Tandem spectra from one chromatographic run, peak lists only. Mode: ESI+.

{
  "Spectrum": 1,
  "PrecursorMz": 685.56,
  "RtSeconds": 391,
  "mz": [354.76, 355.66, 358.40, 359.48, 428.83, 429.76, 445.72, 667.48],
  "intensity": [5, 7, 11, 12, 44, 100, 5, 8]
}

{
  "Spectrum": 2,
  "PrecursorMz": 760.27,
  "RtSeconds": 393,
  "mz": [238.65, 266.51, 268.85, 280.94, 282.69, 284.46, 296.79, 297.72, 298.53, 299.64, 300.52, 312.76, 314.65, 355.78, 358.42, 359.33, 360.27, 414.27, 415.94, 428.80, 429.71, 430.79, 502.68, 503.76, 504.75, 741.95, 742.62, 758.02],
  "intensity": [8, 5, 12, 7, 19, 7, 11, 7, 100, 30, 37, 7, 6, 8, 19, 9, 9, 6, 7, 18, 13, 27, 28, 43, 95, 9, 14, 5]
}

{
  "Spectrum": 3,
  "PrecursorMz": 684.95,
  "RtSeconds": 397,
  "mz": [284.57, 354.67, 355.65, 358.26, 359.41, 428.78, 429.77, 444.92, 683.10, 684.82],
  "intensity": [5, 12, 7, 16, 13, 100, 86, 5, 8, 17]
}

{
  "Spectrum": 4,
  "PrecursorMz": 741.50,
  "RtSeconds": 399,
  "mz": [560.52, 582.88, 594.88, 694.95, 708.84, 724.54, 725.35, 741.87],
  "intensity": [15, 14, 30, 66, 75, 25, 100, 83]
}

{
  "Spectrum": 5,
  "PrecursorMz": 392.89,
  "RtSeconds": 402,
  "mz": [112.39, 148.86, 149.91, 166.61, 167.68, 258.44, 260.32, 261.34, 262.43, 278.57, 279.60],
  "intensity": [7, 78, 34, 38, 16, 4, 41, 49, 6, 60, 100]
}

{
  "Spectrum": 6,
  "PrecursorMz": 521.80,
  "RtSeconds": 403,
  "mz": [297.57, 300.21, 304.47, 311.28, 333.29, 351.56, 375.65, 395.44, 408.90, 409.67, 504.33, 521.93],
  "intensity": [6, 6, 5, 5, 5, 4, 5, 28, 11, 100, 6, 14]
}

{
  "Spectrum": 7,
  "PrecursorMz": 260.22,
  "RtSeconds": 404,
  "mz": [108.85, 130.84, 169.11, 181.77, 196.79, 199.71, 224.65, 232.62, 241.40, 242.02, 242.69, 245.55, 250.69],
  "intensity": [4, 5, 12, 6, 9, 13, 18, 5, 4, 16, 100, 4, 8]
}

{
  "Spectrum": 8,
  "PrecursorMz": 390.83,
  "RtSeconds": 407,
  "mz": [112.55, 148.87, 166.60, 259.35, 260.32, 277.97, 278.65],
  "intensity": [4, 100, 46, 5, 23, 5, 81]
}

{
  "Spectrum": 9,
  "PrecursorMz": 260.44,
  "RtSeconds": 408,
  "mz": [168.53, 169.76, 186.77, 196.50, 200.84, 216.66, 224.71, 227.43, 228.60, 241.69, 242.64, 243.57, 246.01, 260.80],
  "intensity": [15, 6, 11, 10, 9, 6, 20, 6, 4, 18, 100, 9, 12, 82]
}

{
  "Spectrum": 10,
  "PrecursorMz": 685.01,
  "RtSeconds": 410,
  "mz": [284.76, 354.71, 355.77, 358.39, 359.59, 387.15, 428.77, 429.79, 684.86],
  "intensity": [5, 9, 8, 16, 6, 5, 100, 49, 17]
}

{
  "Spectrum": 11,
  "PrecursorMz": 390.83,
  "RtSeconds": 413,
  "mz": [112.61, 148.84, 166.61, 260.34, 278.60],
  "intensity": [5, 100, 58, 32, 98]
}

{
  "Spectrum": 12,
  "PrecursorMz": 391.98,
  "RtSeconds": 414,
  "mz": [112.51, 148.87, 166.65, 259.13, 260.34, 277.56, 278.63, 279.73],
  "intensity": [6, 68, 21, 6, 65, 4, 100, 7]
}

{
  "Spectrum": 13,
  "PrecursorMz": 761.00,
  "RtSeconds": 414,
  "mz": [265.19, 266.39, 268.84, 280.82, 282.92, 298.49, 299.42, 300.42, 303.69, 314.63, 358.07, 358.89, 360.98, 375.45, 428.71, 430.05, 430.84, 431.82, 502.77, 503.90, 504.79, 505.67, 742.55, 754.14, 759.20, 760.82],
  "intensity": [4, 12, 4, 9, 6, 74, 35, 54, 5, 11, 25, 6, 9, 4, 28, 24, 20, 12, 36, 50, 100, 29, 31, 5, 18, 15]
}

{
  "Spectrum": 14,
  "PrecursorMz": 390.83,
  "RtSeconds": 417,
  "mz": [112.50, 148.87, 166.60, 259.20, 260.47, 278.64],
  "intensity": [5, 100, 54, 4, 27, 96]
}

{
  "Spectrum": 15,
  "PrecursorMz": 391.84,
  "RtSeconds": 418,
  "mz": [112.50, 148.83, 166.63, 258.75, 259.39, 260.37, 278.66],
  "intensity": [7, 76, 30, 6, 6, 81, 100]
}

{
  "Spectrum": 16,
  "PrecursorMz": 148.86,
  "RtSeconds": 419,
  "mz": [58.54, 90.38, 104.93, 107.62, 116.00, 116.61, 122.06, 130.33, 134.39, 137.98, 148.85],
  "intensity": [2, 2, 2, 3, 6, 16, 1, 3, 8, 1, 100]
}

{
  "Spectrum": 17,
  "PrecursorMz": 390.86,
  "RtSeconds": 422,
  "mz": [148.85, 166.60, 259.76, 260.47, 278.01, 278.64],
  "intensity": [100, 49, 6, 25, 6, 77]
}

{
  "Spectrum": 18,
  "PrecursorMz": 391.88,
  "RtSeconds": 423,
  "mz": [112.46, 148.83, 166.03, 166.68, 259.39, 260.37, 277.74, 278.65],
  "intensity": [8, 80, 4, 29, 7, 71, 5, 100]
}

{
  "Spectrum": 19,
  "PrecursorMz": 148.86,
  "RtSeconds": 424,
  "mz": [72.75, 85.93, 100.64, 114.85, 115.95, 116.75, 122.75, 130.66, 132.22, 134.29, 148.86],
  "intensity": [1, 1, 4, 2, 2, 6, 1, 2, 1, 3, 100]
}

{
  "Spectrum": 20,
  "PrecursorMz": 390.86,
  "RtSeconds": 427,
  "mz": [148.85, 166.63, 260.37, 278.59],
  "intensity": [100, 51, 27, 82]
}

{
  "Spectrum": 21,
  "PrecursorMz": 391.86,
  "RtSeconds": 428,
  "mz": [112.56, 148.87, 166.64, 259.42, 260.43, 278.66],
  "intensity": [5, 71, 27, 12, 53, 100]
}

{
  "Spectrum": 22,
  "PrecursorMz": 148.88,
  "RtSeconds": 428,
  "mz": [102.81, 104.65, 116.52, 120.95, 121.56, 130.53, 134.77, 148.84],
  "intensity": [1, 3, 5, 3, 1, 3, 3, 100]
}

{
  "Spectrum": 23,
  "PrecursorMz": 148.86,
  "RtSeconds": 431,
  "mz": [85.80, 105.01, 116.49, 130.62, 138.64, 148.80],
  "intensity": [1, 2, 5, 1, 1, 100]
}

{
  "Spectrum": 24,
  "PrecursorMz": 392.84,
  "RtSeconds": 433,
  "mz": [112.40, 148.88, 149.91, 150.80, 166.64, 167.57, 260.40, 261.33, 278.63, 279.67, 280.63],
  "intensity": [14, 100, 36, 4, 32, 15, 46, 62, 49, 96, 7]
}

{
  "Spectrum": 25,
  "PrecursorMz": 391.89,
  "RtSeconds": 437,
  "mz": [112.56, 148.84, 166.64, 259.22, 260.36, 277.83, 278.66],
  "intensity": [7, 75, 27, 7, 56, 6, 100]
}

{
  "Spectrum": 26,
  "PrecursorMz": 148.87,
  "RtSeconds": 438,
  "mz": [72.73, 85.89, 98.98, 116.38, 129.81, 130.77, 134.65, 148.80],
  "intensity": [1, 4, 1, 3, 1, 3, 4, 100]
}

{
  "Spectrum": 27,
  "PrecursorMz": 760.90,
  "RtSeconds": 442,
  "mz": [266.77, 267.87, 280.99, 281.88, 282.76, 284.34, 298.42, 299.47, 300.47, 301.51, 341.97, 354.69, 356.93, 358.28, 359.52, 361.31, 428.74, 429.81, 430.79, 431.72, 502.76, 503.63, 504.70, 505.69, 520.49, 647.99, 742.62, 760.99],
  "intensity": [12, 6, 13, 7, 8, 10, 87, 50, 60, 18, 10, 10, 8, 13, 18, 15, 25, 35, 49, 17, 30, 48, 100, 20, 7, 7, 38, 9]
}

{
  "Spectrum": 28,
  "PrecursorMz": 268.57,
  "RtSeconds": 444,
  "mz": [108.64, 121.77, 123.83, 152.81, 179.61, 207.55, 209.85, 222.72, 230.37, 232.77, 237.01, 237.95, 250.71, 254.50, 263.66, 268.81],
  "intensity": [26, 13, 9, 6, 13, 11, 4, 13, 7, 19, 7, 9, 100, 7, 8, 47]
}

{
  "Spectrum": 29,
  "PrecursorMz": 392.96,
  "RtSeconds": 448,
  "mz": [112.41, 148.90, 149.82, 151.06, 166.75, 167.68, 168.55, 180.71, 258.45, 259.70, 260.61, 261.48, 277.66, 278.69, 279.70, 280.75],
  "intensity": [4, 86, 39, 8, 18, 17, 6, 7, 7, 8, 48, 59, 10, 48, 100, 13]
}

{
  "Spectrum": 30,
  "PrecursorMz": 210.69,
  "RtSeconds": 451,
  "mz": [104.91, 123.71, 146.80, 147.77, 148.78, 150.74, 152.75, 154.62, 164.60, 165.49, 166.76, 178.58, 182.93, 192.54, 196.76, 210.84],
  "intensity": [2, 2, 9, 2, 38, 3, 2, 13, 6, 4, 17, 4, 11, 42, 3, 100]
}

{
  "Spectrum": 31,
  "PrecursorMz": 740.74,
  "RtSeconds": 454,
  "mz": [542.46, 581.89, 651.50],
  "intensity": [27, 16, 100]
}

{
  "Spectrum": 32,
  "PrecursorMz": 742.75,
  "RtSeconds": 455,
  "mz": [365.08, 550.30, 598.35, 709.93, 725.01, 743.13],
  "intensity": [24, 34, 100, 44, 57, 17]
}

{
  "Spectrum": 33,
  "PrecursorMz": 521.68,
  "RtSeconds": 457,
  "mz": [297.59, 304.16, 345.57, 351.47, 377.59, 395.55, 397.47, 409.66, 521.68],
  "intensity": [14, 8, 4, 20, 8, 29, 4, 100, 9]
}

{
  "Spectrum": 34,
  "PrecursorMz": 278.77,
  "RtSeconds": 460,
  "mz": [148.89, 166.62, 204.51, 261.97, 278.82],
  "intensity": [18, 35, 100, 6, 12]
}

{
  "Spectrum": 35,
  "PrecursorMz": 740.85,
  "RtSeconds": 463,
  "mz": [258.03, 498.88, 539.83, 700.20, 724.24, 741.22],
  "intensity": [28, 100, 84, 66, 39, 19]
}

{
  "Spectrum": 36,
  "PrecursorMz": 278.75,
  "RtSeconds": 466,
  "mz": [148.79, 155.04, 166.47, 180.73, 203.54, 204.53, 222.69, 233.97, 248.71, 260.80, 278.74],
  "intensity": [27, 4, 47, 10, 16, 100, 6, 5, 10, 27, 31]
}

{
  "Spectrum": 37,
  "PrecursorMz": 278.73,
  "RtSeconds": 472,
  "mz": [138.85, 148.91, 166.52, 175.75, 204.45, 222.76, 242.97, 249.83, 260.41, 261.21, 263.79, 278.82],
  "intensity": [11, 29, 40, 5, 100, 6, 5, 17, 17, 4, 8, 44]
}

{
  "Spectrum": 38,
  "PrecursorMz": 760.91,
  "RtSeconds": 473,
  "mz": [282.94, 283.98, 298.42, 299.52, 300.48, 301.49, 312.41, 313.60, 356.56, 358.83, 359.55, 360.43, 374.69, 402.16, 414.47, 428.76, 429.91, 430.80, 431.82, 502.79, 503.73, 504.71, 505.83, 520.71, 698.89, 742.52, 758.89, 760.94],
  "intensity": [7, 6, 75, 55, 36, 10, 8, 8, 11, 9, 13, 12, 7, 11, 11, 22, 25, 30, 10, 48, 42, 100, 22, 7, 7, 22, 7, 16]
}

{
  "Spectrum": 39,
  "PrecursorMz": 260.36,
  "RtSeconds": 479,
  "mz": [126.73, 128.98, 142.68, 154.65, 182.64, 196.73, 202.75, 213.90, 214.60, 224.62, 242.59, 258.74],
  "intensity": [8, 6, 7, 6, 10, 7, 7, 10, 9, 12, 100, 10]
}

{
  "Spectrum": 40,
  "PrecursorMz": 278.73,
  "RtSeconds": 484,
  "mz": [110.33, 135.18, 148.82, 164.52, 166.58, 202.75, 204.48, 206.69, 217.43, 220.81, 250.45, 278.95],
  "intensity": [5, 4, 35, 4, 58, 8, 100, 4, 6, 5, 6, 24]
}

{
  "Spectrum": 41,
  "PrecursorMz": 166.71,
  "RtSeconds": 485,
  "mz": [104.56, 108.78, 120.83, 133.48, 134.50, 138.64, 147.87, 148.72, 149.90, 152.54, 164.62, 166.77],
  "intensity": [6, 3, 10, 3, 12, 22, 10, 61, 7, 15, 4, 100]
}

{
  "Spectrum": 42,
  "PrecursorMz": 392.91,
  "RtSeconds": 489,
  "mz": [113.50, 148.87, 149.96, 166.64, 167.69, 260.45, 261.54, 278.68, 279.70, 280.66, 391.19],
  "intensity": [5, 82, 35, 31, 18, 36, 50, 63, 100, 14, 5]
}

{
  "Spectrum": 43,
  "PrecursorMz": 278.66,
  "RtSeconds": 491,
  "mz": [95.67, 111.19, 136.94, 148.80, 166.59, 182.08, 203.64, 204.60, 216.53, 243.02, 259.29, 260.62, 261.55, 264.71, 278.95],
  "intensity": [8, 7, 10, 59, 65, 6, 28, 100, 22, 9, 20, 45, 5, 8, 40]
}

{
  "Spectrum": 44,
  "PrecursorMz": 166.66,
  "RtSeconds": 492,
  "mz": [119.82, 120.77, 125.00, 138.83, 148.72, 149.86, 151.67, 152.59, 164.72, 166.85],
  "intensity": [14, 23, 4, 3, 53, 5, 3, 9, 10, 100]
}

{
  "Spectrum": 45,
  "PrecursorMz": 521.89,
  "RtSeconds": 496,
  "mz": [395.44, 408.68, 409.64, 417.59, 449.73, 493.17, 503.89, 521.87],
  "intensity": [41, 8, 100, 7, 5, 6, 7, 14]
}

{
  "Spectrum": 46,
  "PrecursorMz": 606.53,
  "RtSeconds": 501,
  "mz": [397.70, 417.63, 493.49, 529.55, 550.10, 606.36],
  "intensity": [28, 100, 30, 7, 36, 53]
}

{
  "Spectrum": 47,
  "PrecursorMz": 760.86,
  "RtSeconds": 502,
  "mz": [267.96, 281.00, 282.72, 284.66, 296.87, 297.76, 298.56, 299.49, 300.51, 301.64, 312.40, 354.76, 356.72, 358.02, 358.65, 359.61, 361.51, 415.77, 428.90, 429.78, 430.67, 431.63, 502.60, 503.65, 504.70, 505.68, 742.53, 761.01],
  "intensity": [5, 12, 8, 6, 5, 17, 50, 48, 56, 12, 11, 7, 8, 5, 12, 6, 6, 5, 18, 13, 51, 7, 19, 55, 100, 36, 31, 5]
}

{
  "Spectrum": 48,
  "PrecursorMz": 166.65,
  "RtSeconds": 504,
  "mz": [87.94, 104.87, 120.89, 134.56, 138.87, 146.89, 148.73, 149.61, 152.47, 162.79, 165.06, 166.83],
  "intensity": [2, 2, 18, 7, 2, 6, 33, 7, 5, 3, 8, 100]
}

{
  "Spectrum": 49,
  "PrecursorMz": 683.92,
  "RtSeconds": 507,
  "mz": [354.64, 357.78, 358.47, 428.69, 650.42, 683.72],
  "intensity": [8, 6, 18, 100, 6, 23]
}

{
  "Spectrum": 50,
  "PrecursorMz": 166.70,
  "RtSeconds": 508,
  "mz": [96.84, 110.33, 119.80, 120.83, 130.81, 132.48, 134.63, 138.91, 148.56, 149.64, 163.58, 166.80],
  "intensity": [9, 4, 16, 26, 4, 4, 10, 6, 78, 7, 7, 100]
}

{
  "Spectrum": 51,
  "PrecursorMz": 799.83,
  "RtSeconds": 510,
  "mz": [356.93, 412.84, 423.60, 473.91, 507.75, 595.43, 652.79, 653.53, 668.91, 672.16, 727.28, 761.80, 766.26, 779.93, 782.03, 799.59],
  "intensity": [10, 14, 3, 7, 9, 22, 46, 14, 21, 20, 40, 58, 18, 16, 63, 100]
}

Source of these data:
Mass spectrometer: LCQ Advantage
Treatment: untreated
Run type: medium control
Title: Biofilm inhibitor taurolithocholic acid alters colony morphology, specialized metabolism, and virulence of Pseudomonas aeruginosa
Tags: Bile acids, biofilms, taurolithocholic acid
